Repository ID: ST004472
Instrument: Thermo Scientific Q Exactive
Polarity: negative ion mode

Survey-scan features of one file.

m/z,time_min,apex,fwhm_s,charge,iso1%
506.887,13.90,1.1e6,10,1,10
310.934,13.93,3.9e6,11,1,7
392.880,13.93,1.6e6,10,1,8
116.928,13.93,1.6e6,10,-,-
606.073,13.93,1.4e6,11,1,20
452.901,13.93,1.2e6,11,1,11
490.856,13.93,1.1e6,10,-,-
294.903,13.96,2.7e6,11,1,5
346.055,13.96,1.7e6,11,1,11
158.970,13.96,1.5e6,15,1,5
330.870,13.98,2.1e6,6,-,-
194.937,13.98,2.1e6,8,-,-
232.893,13.98,1.1e6,6,-,-
96.960,14.01,4.0e7,8,-,-
314.896,14.01,1.7e6,6,-,-
98.956,14.01,1.7e6,8,-,-
294.960,14.01,1.5e6,8,-,-
392.937,14.01,1.2e6,6,-,-
278.929,14.01,1.2e6,6,-,-
156.930,14.01,1.2e6,11,-,-
434.947,14.01,1.1e6,8,1,13
336.971,14.04,4.4e6,9,1,10
178.963,14.04,2.5e6,8,-,-
216.919,14.04,2.1e6,6,-,-
376.963,14.04,1.7e6,7,-,-
238.994,14.06,1.0e7,11,1,6
200.945,14.06,3.8e6,7,-,-
278.986,14.06,3.3e6,9,1,7
662.101,14.06,3.2e6,8,1,27
418.973,14.06,3.0e6,8,1,9
565.047,14.06,2.6e6,7,1,22
282.948,14.06,2.1e6,8,-,-
186.038,14.06,1.9e6,12,-,-
298.922,14.06,1.8e6,7,-,-
262.955,14.06,1.4e6,6,-,-
458.966,14.06,1.1e6,7,-,-
179.056,14.08,1.4e7,11,1,7
239.077,14.08,1.4e7,11,1,8
360.989,14.08,3.7e6,12,1,12
500.976,14.08,1.7e6,9,1,12
587.029,14.08,1.7e6,8,1,20
744.104,14.08,1.5e6,7,1,34
323.028,14.08,1.2e6,8,-,-
426.961,14.08,1.2e6,9,1,14
161.045,14.08,1.0e6,11,-,-
320.997,14.10,1.8e7,15,1,9
402.999,14.10,1.8e7,16,1,11
140.963,14.10,9.9e6,7,-,-
99.006,14.10,7.0e6,20,1,2
246.981,14.10,1.8e6,14,1,8
426.022,14.10,1.7e6,8,-,-
508.963,14.10,1.5e6,12,-,-
582.979,14.10,1.4e6,11,1,17
524.994,14.10,1.2e6,10,-,-
485.002,14.12,1.1e7,16,1,16
181.009,14.12,9.0e6,61,1,5
127.001,14.12,3.0e6,9,-,-
442.992,14.12,2.3e6,12,1,12
672.969,14.12,1.8e6,12,1,16
118.969,14.12,1.7e6,34,-,-
590.966,14.12,1.5e6,12,1,18
75.008,14.12,1.4e6,5,-,-
448.003,14.12,1.3e6,12,-,-
664.983,14.12,1.1e6,10,1,11
567.005,14.14,6.6e6,17,1,18
141.069,14.16,1.1e7,3,-,-
649.008,14.16,4.0e6,37,1,23
328.984,14.16,1.7e6,14,-,-
116.928,14.16,1.3e6,11,-,-
222.914,14.18,1.6e6,8,-,-
754.973,14.18,1.3e6,10,1,24
345.015,14.19,1.5e7,69,1,10
263.012,14.19,1.1e7,73,1,7
410.987,14.19,4.5e6,17,1,11
731.011,14.19,2.6e6,14,1,21
305.197,14.19,1.4e6,8,-,-
140.962,14.22,1.2e7,13,1,4
116.972,14.22,4.8e6,32,-,-
223.123,14.22,1.6e6,12,-,-
222.911,14.22,1.3e6,7,-,-
387.269,14.24,1.2e6,7,-,-
304.847,14.24,1.1e6,7,-,-
141.071,14.26,1.2e7,13,-,-
116.928,14.26,1.2e6,16,-,-
462.937,14.30,2.2e6,16,1,15
549.951,14.30,1.9e6,13,-,-
631.955,14.30,1.6e6,13,-,-
198.917,14.30,1.2e6,12,-,-
713.958,14.30,1.1e6,13,-,-
505.988,14.30,1.1e6,10,-,-
96.969,14.32,7.3e7,17,-,-
178.972,14.32,5.2e7,18,-,-
260.975,14.32,3.0e7,21,1,6
140.964,14.32,1.2e7,13,1,5
298.931,14.32,6.3e6,13,1,3
216.928,14.32,4.1e6,13,-,-
402.916,14.32,3.2e6,16,-,-
550.949,14.32,2.6e6,24,-,-
283.961,14.32,2.3e6,20,-,-
242.965,14.32,1.8e6,18,-,-
544.940,14.32,1.7e6,17,-,-
194.946,14.32,1.5e6,12,-,-
648.925,14.32,1.1e6,16,-,-
78.959,14.34,2.4e7,17,-,-
380.934,14.34,5.0e6,14,1,9
484.919,14.34,2.9e6,15,-,-
305.068,14.34,2.6e6,5,2,30
527.970,14.34,2.3e6,12,-,-
633.125,14.34,2.1e6,9,1,26
398.020,14.34,1.4e6,9,-,-
626.943,14.34,1.4e6,20,-,-
611.144,14.34,1.4e6,9,1,23
386.942,14.34,1.3e6,14,-,-
200.954,14.37,6.0e6,18,-,-
677.090,14.37,2.5e6,9,1,28
655.108,14.37,2.2e6,8,1,24
260.892,14.37,2.1e6,13,-,-
327.050,14.37,1.7e6,8,2,27
569.926,14.37,1.0e6,12,-,-
282.957,14.39,5.0e7,21,-,-
342.978,14.39,7.1e6,20,1,8
342.895,14.39,3.6e6,13,-,-
670.906,14.39,3.6e6,15,1,12
506.901,14.39,3.4e6,15,1,7
424.898,14.39,3.3e6,13,-,-
320.913,14.39,2.8e6,13,-,-
752.910,14.39,2.0e6,18,1,18
759.093,14.39,1.9e6,9,1,32
439.022,14.39,1.9e6,8,-,-
179.976,14.39,1.3e6,17,-,-
316.059,14.39,1.2e6,9,-,-
591.949,14.39,1.1e6,17,-,-
368.051,14.39,1.1e6,11,2,29
364.960,14.41,3.8e7,22,1,7
446.963,14.41,2.4e7,22,1,8
528.966,14.41,1.6e7,24,1,12
632.951,14.41,4.7e6,22,-,-
588.904,14.41,3.4e6,15,1,12
539.957,14.41,2.2e6,19,-,-
580.958,14.41,2.2e6,20,-,-
498.956,14.41,2.0e6,16,-,-
566.922,14.41,1.9e6,16,-,-
774.975,14.41,1.9e6,25,1,15
621.960,14.41,1.9e6,16,-,-
673.953,14.41,1.8e6,16,-,-
610.969,14.43,1.1e7,24,1,14
692.972,14.43,6.2e6,24,1,15
99.006,14.43,4.2e6,43,-,-
468.946,14.43,1.8e6,21,-,-
591.991,14.43,1.3e6,31,2,40
662.962,14.43,1.1e6,21,-,-
141.017,14.46,1.1e9,70,1,5
714.954,14.46,5.4e6,25,1,16
796.959,14.46,4.2e6,25,-,-
685.975,14.46,2.0e6,19,-,-
644.974,14.46,1.7e6,26,-,-
726.977,14.46,1.5e6,19,-,-
127.001,14.48,3.2e6,58,-,-
878.962,14.52,2.9e6,28,-,-
960.964,14.52,1.6e6,33,-,-
140.963,14.54,1.4e7,5,1,5
222.915,14.54,2.2e6,29,-,-
673.995,14.54,1.9e6,24,-,-
797.000,14.54,1.5e6,38,-,-
767.978,14.54,1.4e6,29,-,-
808.979,14.54,1.0e6,28,2,63
714.998,14.54,1.0e6,15,-,-
813.014,14.57,1.6e6,21,1,22
603.972,14.57,1.3e6,17,-,-
362.981,14.57,1.2e6,56,-,-
428.067,14.61,5.9e6,9,1,13
242.080,14.61,5.1e6,9,-,-
510.070,14.61,4.3e6,9,1,13
168.043,14.61,3.2e6,9,-,-
674.077,14.61,2.3e6,11,1,23
406.085,14.63,3.5e6,9,-,-
592.073,14.63,3.1e6,11,1,23
324.083,14.63,2.6e6,9,-,-
346.064,14.63,1.9e6,9,1,9
756.078,14.63,1.6e6,11,-,-
140.961,14.72,8.9e6,5,-,-
304.847,14.72,1.7e6,11,-,-
222.910,14.72,1.3e6,11,-,-
386.775,14.72,1.2e6,11,-,-
373.010,14.76,1.3e6,62,-,-
141.069,14.81,8.3e6,7,-,-
591.024,14.83,1.5e6,50,-,-
223.123,14.83,1.4e6,8,-,-
797.500,14.83,1.1e6,5,-,-
140.963,14.88,1.4e7,14,-,-
304.854,14.88,2.9e6,39,-,-
305.198,14.88,1.6e6,13,-,-
755.997,14.88,1.5e6,42,1,19
837.999,14.88,1.4e6,31,-,-
127.996,14.90,1.6e6,69,-,-
387.272,14.93,2.0e6,39,-,-
140.964,14.95,1.0e7,7,-,-
305.194,14.95,2.7e6,38,1,10
223.127,14.95,2.2e6,11,-,-
304.857,14.95,2.1e6,10,-,-
